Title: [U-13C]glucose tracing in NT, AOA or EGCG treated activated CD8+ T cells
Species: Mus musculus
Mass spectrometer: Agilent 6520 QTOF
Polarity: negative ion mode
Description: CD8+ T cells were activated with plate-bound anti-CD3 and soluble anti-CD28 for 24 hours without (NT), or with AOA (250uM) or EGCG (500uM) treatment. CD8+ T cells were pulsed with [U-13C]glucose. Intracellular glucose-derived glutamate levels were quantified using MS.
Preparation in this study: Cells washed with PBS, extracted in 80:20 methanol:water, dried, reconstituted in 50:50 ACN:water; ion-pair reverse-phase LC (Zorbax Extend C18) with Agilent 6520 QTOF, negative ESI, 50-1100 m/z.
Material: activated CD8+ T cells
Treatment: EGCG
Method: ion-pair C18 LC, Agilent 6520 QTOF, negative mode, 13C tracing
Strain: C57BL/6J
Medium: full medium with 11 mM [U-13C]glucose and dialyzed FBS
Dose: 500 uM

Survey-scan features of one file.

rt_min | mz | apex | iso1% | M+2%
5.92 | 708.487 | 1.8e3 | - | -
5.92 | 915.344 | 1.7e3 | - | -
5.92 | 1092.218 | 1.5e3 | - | -
5.92 | 1142.179 | 1.4e3 | 96 | -
5.92 | 1435.967 | 1.4e3 | 98 | 102
5.92 | 1235.116 | 1.3e3 | - | -
5.92 | 1379.008 | 1.3e3 | - | -
5.92 | 1316.058 | 1.3e3 | - | -
5.92 | 853.385 | 3.7e3 | - | -
5.92 | 1024.265 | 3.6e3 | - | -
5.92 | 1146.177 | 3.0e3 | - | -
5.92 | 909.347 | 1.9e3 | - | -
5.92 | 1116.197 | 1.9e3 | - | -
5.92 | 973.301 | 1.9e3 | - | -
5.92 | 964.309 | 1.7e3 | - | -
5.92 | 944.323 | 1.7e3 | - | -
5.92 | 997.283 | 1.6e3 | - | -
5.92 | 1055.241 | 1.3e3 | - | -
5.93 | 591.571 | 4.1e3 | - | -
5.93 | 823.407 | 3.8e3 | - | -
5.93 | 735.470 | 3.8e3 | - | -
5.93 | 390.710 | 3.4e3 | - | -
5.93 | 646.534 | 3.4e3 | - | -
5.93 | 1088.217 | 3.2e3 | 50 | 74
5.93 | 1086.219 | 3.2e3 | - | -
5.93 | 214.837 | 3.1e3 | - | -
5.93 | 883.365 | 3.0e3 | - | -
5.93 | 940.322 | 2.8e3 | - | -
5.93 | 768.448 | 2.7e3 | - | -
5.93 | 1324.049 | 2.5e3 | - | -
5.93 | 939.325 | 2.1e3 | - | -
5.93 | 1085.220 | 1.6e3 | - | -
5.93 | 709.489 | 1.5e3 | - | -
5.93 | 1176.155 | 1.5e3 | - | -
5.93 | 1409.987 | 1.1e3 | - | -
5.93 | 1320.052 | 3.1e3 | - | -
5.93 | 508.636 | 3.1e3 | - | -
5.93 | 592.572 | 2.9e3 | - | -
5.93 | 588.575 | 2.8e3 | - | -
5.93 | 855.384 | 2.7e3 | - | -
5.93 | 706.490 | 1.9e3 | - | -
5.93 | 1382.008 | 1.5e3 | - | -
5.93 | 762.452 | 1.4e3 | - | -
5.93 | 906.349 | 1.2e3 | - | -
5.93 | 1236.117 | 1.2e3 | - | -
5.94 | 652.535 | 2.3e3 | - | -
5.94 | 1206.134 | 2.1e3 | 56 | -
5.94 | 975.305 | 1.2e3 | - | -
5.94 | 1178.155 | 1.2e3 | - | -
5.94 | 1004.284 | 1.2e3 | - | -
5.94 | 916.342 | 2.8e3 | 45 | -
5.94 | 741.474 | 1.7e3 | - | -
5.94 | 828.410 | 1.6e3 | - | -
5.94 | 1150.178 | 1.6e3 | - | -
5.94 | 945.326 | 1.4e3 | - | -
5.94 | 802.448 | 4.3e3 | - | -
5.94 | 860.396 | 2.7e3 | - | -
5.94 | 742.481 | 2.5e3 | 49 | -
5.94 | 862.408 | 2.2e3 | - | -
5.94 | 1038.275 | 2.2e3 | - | -
5.94 | 978.320 | 2.2e3 | - | -
5.94 | 1036.269 | 2.2e3 | - | -
5.94 | 625.563 | 1.9e3 | - | -
5.94 | 980.325 | 1.9e3 | - | -
5.94 | 594.586 | 1.8e3 | - | -
5.94 | 654.540 | 1.7e3 | - | -
5.94 | 770.455 | 1.7e3 | 78 | -
5.94 | 1040.283 | 1.7e3 | - | -
5.94 | 595.581 | 1.6e3 | - | -
5.94 | 982.326 | 1.3e3 | - | -
5.94 | 801.436 | 1.2e3 | - | -
5.94 | 1328.055 | 1.2e3 | - | -
5.95 | 804.451 | 4.3e3 | - | -
5.95 | 806.451 | 4.3e3 | - | -
5.95 | 572.618 | 4.1e3 | - | -
5.95 | 456.700 | 4.0e3 | - | -
5.95 | 334.791 | 4.0e3 | - | -
5.95 | 514.660 | 3.9e3 | - | -
5.95 | 686.537 | 3.7e3 | - | -
5.95 | 688.537 | 3.3e3 | - | -
5.95 | 392.749 | 3.1e3 | - | -
5.95 | 690.535 | 2.8e3 | - | -
5.95 | 632.576 | 2.7e3 | - | -
5.95 | 638.608 | 2.7e3 | - | -
5.95 | 398.741 | 2.3e3 | - | -
5.95 | 574.615 | 2.3e3 | - | -
5.95 | 746.493 | 2.2e3 | - | -
5.95 | 516.656 | 2.0e3 | - | -
5.95 | 340.781 | 1.7e3 | - | -
5.95 | 282.823 | 1.6e3 | - | -
5.95 | 922.369 | 1.5e3 | - | -
5.95 | 748.495 | 1.5e3 | - | -
5.95 | 458.700 | 1.3e3 | - | -
5.95 | 580.651 | 4.0e3 | - | -
5.95 | 462.736 | 3.9e3 | - | -
5.95 | 344.819 | 3.9e3 | - | -
5.95 | 520.693 | 3.9e3 | - | -
5.95 | 578.650 | 3.0e3 | - | -
5.95 | 160.915 | 2.7e3 | - | -
5.95 | 348.814 | 2.5e3 | - | -
5.95 | 402.778 | 2.5e3 | - | -
5.95 | 406.773 | 2.5e3 | - | -
5.95 | 222.868 | 2.4e3 | - | -
5.95 | 636.606 | 2.4e3 | - | -
5.95 | 162.912 | 1.9e3 | - | -
5.95 | 694.568 | 1.6e3 | - | -
5.96 | 422.837 | 4.2e3 | - | -
5.96 | 548.784 | 3.2e3 | - | -
5.96 | 290.855 | 3.1e3 | - | -
5.96 | 626.798 | 4.2e3 | - | -
5.96 | 618.767 | 3.9e3 | - | -
5.96 | 424.835 | 3.7e3 | - | -
5.96 | 754.744 | 3.7e3 | - | -
5.96 | 684.760 | 2.9e3 | - | -
5.96 | 822.730 | 2.6e3 | - | -
5.96 | 172.941 | 1.9e3 | - | -
5.96 | 958.705 | 1.7e3 | - | -
5.96 | 300.885 | 1.5e3 | - | -
5.96 | 764.771 | 3.8e3 | - | -
5.96 | 762.775 | 3.5e3 | - | -
5.96 | 832.758 | 3.1e3 | - | -
5.96 | 830.764 | 2.7e3 | - | -
5.96 | 900.750 | 2.2e3 | - | -
5.96 | 898.751 | 2.1e3 | - | -
5.96 | 738.809 | 1.4e3 | - | -
5.96 | 766.768 | 1.3e3 | - | -
5.96 | 708.811 | 1.1e3 | - | -
5.97 | 908.778 | 3.9e3 | 37 | 68
5.97 | 976.764 | 2.9e3 | - | -
5.97 | 978.763 | 2.3e3 | 25 | -
5.97 | 1044.755 | 2.0e3 | 59 | 80
5.97 | 777.817 | 1.6e3 | - | -
5.97 | 880.799 | 1.5e3 | - | -
5.97 | 807.797 | 1.5e3 | - | -
5.97 | 1112.742 | 1.5e3 | - | -
5.97 | 744.825 | 1.5e3 | - | -
5.97 | 743.822 | 1.4e3 | - | -
5.97 | 875.780 | 1.4e3 | - | -
5.97 | 943.776 | 1.2e3 | - | -
5.97 | 710.826 | 1.2e3 | - | -
5.97 | 845.807 | 1.6e3 | 85 | -
5.97 | 778.817 | 1.6e3 | 43 | -
5.97 | 811.813 | 1.5e3 | - | -
5.97 | 947.789 | 1.3e3 | - | -
5.97 | 1114.740 | 1.2e3 | - | -
5.97 | 1180.724 | 1.1e3 | 64 | -
5.98 | 784.826 | 4.3e3 | 18 | -
5.98 | 919.807 | 2.6e3 | - | -
5.98 | 816.826 | 2.5e3 | 75 | 24
5.98 | 914.791 | 1.5e3 | - | -
5.98 | 879.800 | 1.4e3 | - | -
5.98 | 981.781 | 1.3e3 | 92 | -
5.98 | 1016.773 | 1.2e3 | - | -
5.98 | 1084.763 | 1.2e3 | - | -
5.98 | 1050.768 | 1.2e3 | - | -
5.98 | 1117.756 | 1.2e3 | 81 | 55
5.98 | 748.838 | 2.2e3 | 65 | -
5.98 | 812.808 | 1.6e3 | - | -
5.98 | 1021.787 | 1.5e3 | - | -
5.98 | 913.791 | 1.3e3 | - | -
5.98 | 884.813 | 2.6e3 | 77 | 25
5.98 | 1088.775 | 2.0e3 | - | -
5.98 | 1259.746 | 1.5e3 | - | -
5.98 | 1152.757 | 1.4e3 | - | -
5.98 | 1327.735 | 1.1e3 | 65 | -
5.99 | 920.806 | 2.8e3 | - | -
5.99 | 1055.783 | 1.9e3 | - | -
5.99 | 754.853 | 1.6e3 | - | -
5.99 | 952.801 | 2.0e3 | 85 | 26
6.00 | 852.817 | 3.5e3 | - | -
6.00 | 783.833 | 3.3e3 | - | -
6.00 | 1326.731 | 1.7e3 | - | -
6.00 | 1020.790 | 1.6e3 | - | -
6.00 | 1191.760 | 1.6e3 | 64 | -
6.00 | 1089.775 | 1.4e3 | - | -
6.00 | 1156.767 | 1.4e3 | 87 | -
6.00 | 889.828 | 4.5e3 | - | -
6.00 | 1054.782 | 4.4e3 | - | -
6.00 | 753.853 | 3.7e3 | - | -
6.00 | 788.846 | 2.2e3 | - | -
6.00 | 1060.302 | 1.2e3 | 74 | -
6.00 | 1122.770 | 3.4e3 | 51 | -
6.00 | 719.859 | 2.4e3 | 47 | -
6.00 | 958.816 | 2.3e3 | - | -
6.00 | 1258.746 | 2.2e3 | - | -
6.00 | 647.860 | 1.7e3 | - | -
6.00 | 1056.780 | 1.6e3 | - | -
6.01 | 988.792 | 2.0e3 | - | -
6.01 | 591.979 | 1.3e3 | - | -
6.01 | 659.968 | 1.3e3 | - | -
6.01 | 1394.721 | 1.3e3 | - | -
6.01 | 727.953 | 1.2e3 | - | -
6.02 | 856.835 | 2.3e3 | 25 | -
6.02 | 184.059 | 1.2e3 | - | -
6.02 | 1190.757 | 2.6e3 | - | -
6.02 | 1026.307 | 1.4e3 | 119 | -
6.02 | 1224.754 | 1.2e3 | - | -
6.02 | 1332.748 | 1.2e3 | - | -
6.02 | 1025.803 | 3.1e3 | 52 | -
6.02 | 1399.735 | 1.8e3 | - | -
6.02 | 890.332 | 1.4e3 | 155 | -
6.03 | 1127.786 | 2.9e3 | 51 | -
6.03 | 1263.761 | 2.1e3 | 67 | -
6.03 | 992.811 | 1.9e3 | 25 | -
6.03 | 1297.754 | 1.9e3 | 65 | -
6.03 | 924.325 | 1.7e3 | 127 | -
6.03 | 1094.291 | 1.3e3 | 121 | -
6.03 | 1059.798 | 3.0e3 | 62 | 20
6.03 | 1161.779 | 2.6e3 | 58 | -
6.03 | 1195.773 | 2.4e3 | 59 | 40
6.03 | 788.349 | 1.5e3 | 53 | -
6.03 | 958.318 | 1.4e3 | - | -
6.03 | 1128.288 | 1.3e3 | 120 | -
6.03 | 1162.283 | 1.2e3 | 127 | -
6.04 | 1229.768 | 2.4e3 | - | -
6.04 | 1331.751 | 2.0e3 | - | -
6.04 | 856.337 | 1.6e3 | - | -
6.04 | 991.810 | 3.9e3 | - | -
6.04 | 923.823 | 3.8e3 | 55 | -
6.04 | 957.817 | 3.8e3 | - | -
6.05 | 1093.792 | 2.8e3 | - | -
6.05 | 822.342 | 1.7e3 | - | -
6.05 | 1197.443 | 1.2e3 | - | -
6.05 | 1230.766 | 1.4e3 | - | -
6.05 | 1264.261 | 1.2e3 | 54 | -
6.06 | 248.054 | 2.1e3 | - | -
6.06 | 745.946 | 1.4e3 | - | -
6.06 | 1501.715 | 1.3e3 | - | -
6.06 | 316.042 | 1.2e3 | - | -
6.06 | 609.971 | 1.5e3 | - | -
6.06 | 541.983 | 1.3e3 | - | -
6.06 | 813.932 | 1.3e3 | - | -
6.06 | 473.999 | 1.2e3 | - | -
6.07 | 677.960 | 1.8e3 | - | -
6.07 | 1467.724 | 1.5e3 | - | -
6.07 | 759.870 | 1.4e3 | - | -
6.07 | 384.027 | 1.2e3 | - | -
6.07 | 1223.448 | 1.1e3 | - | -
6.07 | 180.065 | 1.2e3 | - | -
6.07 | 725.375 | 1.7e3 | - | -
6.08 | 1433.728 | 1.4e3 | - | -
6.08 | 1365.743 | 1.6e3 | - | -
6.08 | 1235.787 | 1.5e3 | - | -
6.09 | 997.828 | 3.9e3 | - | -
6.09 | 1438.742 | 2.8e3 | - | -
6.09 | 1242.771 | 1.2e3 | - | -
6.09 | 895.847 | 2.5e3 | - | -
6.09 | 690.880 | 1.5e3 | - | -
6.09 | 1507.240 | 1.2e3 | - | -
6.09 | 1333.753 | 1.2e3 | - | -
6.09 | 1031.321 | 3.2e3 | 21 | -
6.09 | 1540.724 | 2.2e3 | - | -
6.09 | 1405.252 | 1.9e3 | 37 | -
6.09 | 1439.245 | 1.5e3 | - | -
6.09 | 1371.765 | 1.3e3 | - | -
6.09 | 1196.275 | 1.3e3 | - | -
6.09 | 1288.095 | 1.2e3 | - | -
6.10 | 1302.769 | 4.1e3 | - | -
6.10 | 794.865 | 2.3e3 | - | -
6.10 | 1337.261 | 2.3e3 | - | -
6.10 | 1133.301 | 3.2e3 | 93 | -
6.10 | 1065.314 | 3.2e3 | 106 | -
6.10 | 1235.286 | 2.7e3 | - | -
6.10 | 1031.823 | 1.7e3 | - | -
6.10 | 998.830 | 1.2e3 | - | -
6.11 | 997.329 | 3.6e3 | - | -
6.11 | 1099.309 | 3.0e3 | 21 | -
6.11 | 1201.791 | 2.7e3 | 32 | -
6.11 | 318.952 | 2.3e3 | - | -
6.11 | 1099.811 | 1.7e3 | - | -
6.11 | 1269.427 | 1.1e3 | - | -
6.11 | 929.338 | 3.9e3 | 119 | -
6.11 | 1269.275 | 2.5e3 | 92 | -
6.11 | 1371.258 | 2.1e3 | - | -
6.11 | 963.836 | 1.9e3 | - | -
6.11 | 1223.786 | 1.4e3 | - | -
6.11 | 1337.089 | 1.2e3 | - | -
6.12 | 793.362 | 3.7e3 | - | -
6.12 | 963.334 | 3.6e3 | - | -
6.12 | 992.312 | 1.3e3 | - | -
6.12 | 1178.459 | 1.2e3 | - | -
6.12 | 1291.774 | 1.2e3 | - | -
6.12 | 1404.751 | 4.5e3 | - | -
6.12 | 861.351 | 4.0e3 | - | -
6.12 | 1370.757 | 3.4e3 | - | -
6.12 | 386.939 | 2.2e3 | - | -
6.12 | 250.965 | 2.1e3 | - | -
6.12 | 930.841 | 1.6e3 | - | -
6.12 | 1303.774 | 1.5e3 | - | -
6.12 | 1110.137 | 1.5e3 | - | -
6.12 | 1265.431 | 1.4e3 | - | -
6.12 | 1291.437 | 1.4e3 | - | -
6.12 | 1574.720 | 1.3e3 | 57 | -
6.12 | 1087.476 | 1.2e3 | - | -
6.13 | 1201.285 | 2.6e3 | - | -
6.13 | 1178.124 | 1.6e3 | - | -
6.13 | 1133.127 | 1.4e3 | - | -
6.13 | 1473.243 | 1.4e3 | - | -
6.13 | 1269.104 | 1.3e3 | - | -
6.13 | 1265.764 | 1.2e3 | 36 | -
6.13 | 827.359 | 3.9e3 | 53 | -
6.13 | 1155.462 | 1.6e3 | - | -
6.13 | 1359.426 | 1.5e3 | - | -
6.13 | 1333.757 | 1.1e3 | - | -
6.13 | 895.346 | 3.8e3 | - | -
6.13 | 1201.115 | 1.6e3 | - | -
6.13 | 1167.801 | 1.5e3 | - | -
6.14 | 759.370 | 2.8e3 | - | -
6.14 | 1167.295 | 2.7e3 | 21 | -
6.14 | 1506.731 | 2.0e3 | - | -
6.14 | 1223.451 | 1.7e3 | - | -
6.14 | 1246.112 | 1.6e3 | - | -
6.14 | 1382.089 | 1.1e3 | 39 | -
6.14 | 1472.736 | 3.2e3 | 40 | -
6.14 | 862.853 | 1.9e3 | - | -
6.14 | 1314.099 | 1.6e3 | - | -
6.15 | 1246.445 | 1.2e3 | - | -
6.15 | 1405.074 | 1.1e3 | - | -
6.15 | 1094.299 | 1.3e3 | - | -
6.16 | 719.859 | 1.5e3 | - | -
6.17 | 1337.279 | 1.7e3 | - | -
6.18 | 861.367 | 3.3e3 | - | -
6.18 | 793.373 | 3.2e3 | 21 | -
6.18 | 1473.781 | 1.2e3 | - | -
6.18 | 992.831 | 1.3e3 | - | -
6.18 | 998.364 | 1.2e3 | - | -
6.18 | 1033.988 | 4.0e3 | - | -
6.18 | 1031.341 | 2.4e3 | 38 | -
6.19 | 1065.864 | 3.6e3 | - | -
6.19 | 1405.796 | 1.6e3 | - | -
6.20 | 997.878 | 4.1e3 | - | -
6.20 | 182.042 | 3.9e3 | 11 | -
6.20 | 114.055 | 1.5e3 | - | -
6.20 | 919.863 | 1.3e3 | - | -
6.20 | 987.850 | 1.3e3 | - | -
6.20 | 1066.905 | 1.3e3 | 58 | -
6.20 | 318.016 | 4.0e3 | - | -
6.20 | 955.972 | 1.9e3 | - | -
6.20 | 963.869 | 1.6e3 | - | -
6.20 | 783.886 | 1.5e3 | - | -
6.20 | 647.918 | 1.4e3 | - | -
6.20 | 924.347 | 1.3e3 | 69 | -
6.20 | 1055.839 | 1.3e3 | - | -
6.20 | 579.931 | 1.2e3 | - | -
6.20 | 308.915 | 2.1e3 | - | -
6.20 | 250.026 | 2.0e3 | - | -
6.20 | 784.839 | 1.5e3 | - | -
6.20 | 851.869 | 1.4e3 | - | -
6.20 | 852.834 | 1.3e3 | - | -
6.21 | 240.929 | 1.6e3 | - | -
6.21 | 890.354 | 1.3e3 | - | -
6.21 | 822.360 | 1.2e3 | - | -
6.21 | 1026.327 | 1.2e3 | - | -
6.21 | 920.814 | 1.1e3 | - | -
6.22 | 376.904 | 1.8e3 | - | -
6.22 | 958.341 | 1.4e3 | - | -
6.22 | 856.356 | 1.3e3 | - | -
6.22 | 1060.323 | 1.2e3 | 75 | -
6.22 | 890.832 | 1.2e3 | - | -
6.23 | 1473.766 | 1.1e3 | - | -
6.23 | 992.813 | 1.2e3 | - | -
6.24 | 895.365 | 3.5e3 | - | -
6.24 | 1371.759 | 1.1e3 | - | -
6.24 | 1031.321 | 3.9e3 | 17 | -
6.24 | 929.339 | 3.5e3 | - | -
6.24 | 1235.292 | 2.2e3 | - | -
6.24 | 1246.115 | 1.4e3 | 44 | -
6.24 | 1167.800 | 1.4e3 | - | -
6.24 | 1404.749 | 4.0e3 | 46 | -
6.24 | 895.346 | 3.6e3 | - | -
6.24 | 827.357 | 3.5e3 | 61 | -
6.24 | 1201.285 | 2.5e3 | 105 | -
6.24 | 1269.275 | 2.3e3 | - | -
6.24 | 1337.263 | 2.0e3 | 85 | -
6.24 | 1540.725 | 2.0e3 | 61 | -
6.24 | 1223.451 | 1.5e3 | - | -
6.24 | 1359.432 | 1.2e3 | - | -
6.24 | 1507.234 | 1.1e3 | - | -
6.25 | 1234.782 | 4.2e3 | 31 | 12
6.25 | 997.337 | 3.9e3 | - | -
6.25 | 1302.770 | 3.8e3 | 31 | 10
6.25 | 963.331 | 3.5e3 | - | -
6.25 | 793.362 | 3.2e3 | - | -
6.25 | 1370.757 | 3.2e3 | - | -
6.25 | 1472.739 | 2.9e3 | 45 | -
6.25 | 1438.743 | 2.7e3 | - | -
6.25 | 1167.293 | 2.4e3 | 36 | -
6.25 | 658.891 | 2.3e3 | - | -
6.25 | 1371.258 | 1.7e3 | 32 | -
6.25 | 1506.731 | 1.7e3 | - | -
6.25 | 1439.249 | 1.6e3 | - | -
6.25 | 1178.457 | 1.3e3 | - | -
6.25 | 1269.108 | 1.3e3 | - | -
6.25 | 1314.100 | 1.2e3 | 46 | -
6.25 | 1246.450 | 1.2e3 | - | -
6.25 | 1201.114 | 1.2e3 | 111 | -
6.25 | 1405.404 | 1.1e3 | - | -
6.25 | 861.351 | 4.0e3 | 140 | -
6.25 | 1303.276 | 2.3e3 | - | -
6.25 | 1178.125 | 1.6e3 | - | -
